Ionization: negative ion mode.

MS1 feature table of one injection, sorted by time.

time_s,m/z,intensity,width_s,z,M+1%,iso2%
1035,302.811,9.1e0,6,-,-,-
1036,235.820,1.8e1,5,-,-,-
1036,915.676,1.2e1,4,-,-,-
1036,102.931,9.1e0,5,-,-,-
1036,483.342,9.7e0,4,-,-,-
1037,683.503,2.2e1,7,-,-,-
1037,569.456,1.0e1,4,-,-,-
1037,760.631,1.7e1,4,-,-,-
1037,197.816,1.5e1,3,-,-,-
1037,160.920,6.3e0,4,-,-,-
1038,763.575,4.0e1,17,-,-,-
1038,135.895,3.9e1,8,-,-,-
1038,118.901,2.9e1,16,-,-,-
1038,222.845,1.6e1,3,-,-,-
1038,265.155,1.4e1,5,-,-,-
1038,766.597,1.3e1,7,-,-,-
1038,202.856,1.1e1,3,-,-,-
1038,723.579,1.0e1,5,-,-,-
1038,714.194,8.9e0,3,-,-,-
1038,176.849,8.1e0,4,-,-,-
1039,796.600,1.0e1,5,-,-,-
1039,568.954,7.1e0,6,-,-,-
1040,406.273,3.8e1,9,1,42,-
1040,150.890,1.5e1,3,-,-,-
1040,467.337,2.3e1,5,-,-,-
1040,293.175,1.9e1,6,-,-,-
1041,901.676,1.4e1,6,-,-,-
1041,681.530,3.6e1,5,1,51,-
1041,808.646,1.4e1,6,-,-,-
1041,232.827,7.4e0,5,-,-,-
1041,409.262,7.1e0,5,-,-,-
1042,201.863,3.2e1,5,-,-,-
1042,114.931,1.2e1,2,-,-,-
1042,645.535,1.1e1,6,-,-,-
1042,599.375,9.5e0,9,-,-,-
1042,485.290,3.2e1,16,-,-,-
1043,184.872,1.9e1,7,-,-,-
1043,120.902,1.3e1,5,-,-,-
1043,807.624,2.6e1,4,-,-,-
1043,145.923,1.2e1,6,-,-,-
1043,653.506,1.0e1,9,-,-,-
1043,264.174,8.3e0,5,-,-,-
1044,701.504,1.3e1,7,-,-,-
1044,197.859,1.3e1,5,-,-,-
1044,325.190,2.9e1,15,-,-,-
1044,197.811,1.9e1,4,-,-,-
1044,759.630,1.8e1,3,-,-,-
1044,339.200,1.6e1,5,-,-,-
1044,711.513,1.2e1,3,-,-,-
1045,681.530,3.0e1,6,-,-,-
1045,235.826,1.5e1,5,-,-,-
1045,714.178,1.5e1,8,-,-,-
1046,482.339,2.5e1,9,-,-,-
1046,263.164,2.2e1,5,-,-,-
1046,132.909,1.9e1,6,-,-,-
1046,132.868,1.6e1,2,-,-,-
1046,198.865,1.4e1,7,-,-,-
1046,486.301,1.2e1,8,-,-,-
1046,845.600,1.1e1,2,-,-,-
1046,125.928,1.7e1,7,-,-,-
1046,182.993,1.4e1,15,-,-,-
1046,118.931,8.8e0,4,-,-,-
1047,573.187,1.1e1,6,-,-,-
1047,437.344,1.8e1,8,-,-,-
1047,222.845,1.8e1,4,-,-,-
1047,685.489,1.0e1,5,-,-,-
1048,901.658,1.6e1,6,-,-,-
1048,178.845,1.1e1,8,-,-,-
1048,162.840,1.0e1,7,-,-,-
1048,886.678,8.1e0,5,-,-,-
1048,483.351,6.1e0,5,-,-,-
1048,807.637,2.9e1,3,-,-,-
1048,114.933,1.9e1,4,-,-,-
1048,718.560,6.1e0,4,-,-,-
1049,700.485,2.1e1,4,-,-,-
1049,150.894,1.6e1,6,-,-,-
1049,102.935,1.4e1,6,-,-,-
1049,945.599,5.1e0,4,-,-,-
1049,118.900,2.9e1,8,-,-,-
1049,925.227,2.5e1,5,-,-,-
1049,711.526,2.1e1,6,-,-,-
1049,713.524,1.2e1,5,-,-,-
1049,368.979,1.2e1,4,-,-,-
1050,759.618,2.8e1,14,-,-,-
1050,145.927,1.1e1,5,-,-,-
1050,1002.275,7.1e0,8,-,-,-
1050,925.239,3.5e1,13,-,-,-
1050,693.525,1.3e1,7,-,-,-
1050,790.242,9.1e0,3,-,-,-
1051,917.672,2.2e1,5,-,-,-
1051,765.602,2.1e1,4,-,-,-
1051,102.934,1.5e1,13,-,-,-
1051,761.619,1.4e1,4,-,-,-
1051,599.396,7.1e0,4,-,-,-
1051,406.277,3.2e1,7,-,-,-
1051,184.865,2.1e1,7,-,-,-
1052,201.857,3.1e1,8,-,-,-
1052,235.820,1.4e1,5,-,-,-
1053,263.168,2.8e1,18,-,-,-
1053,713.488,2.0e1,4,-,-,-
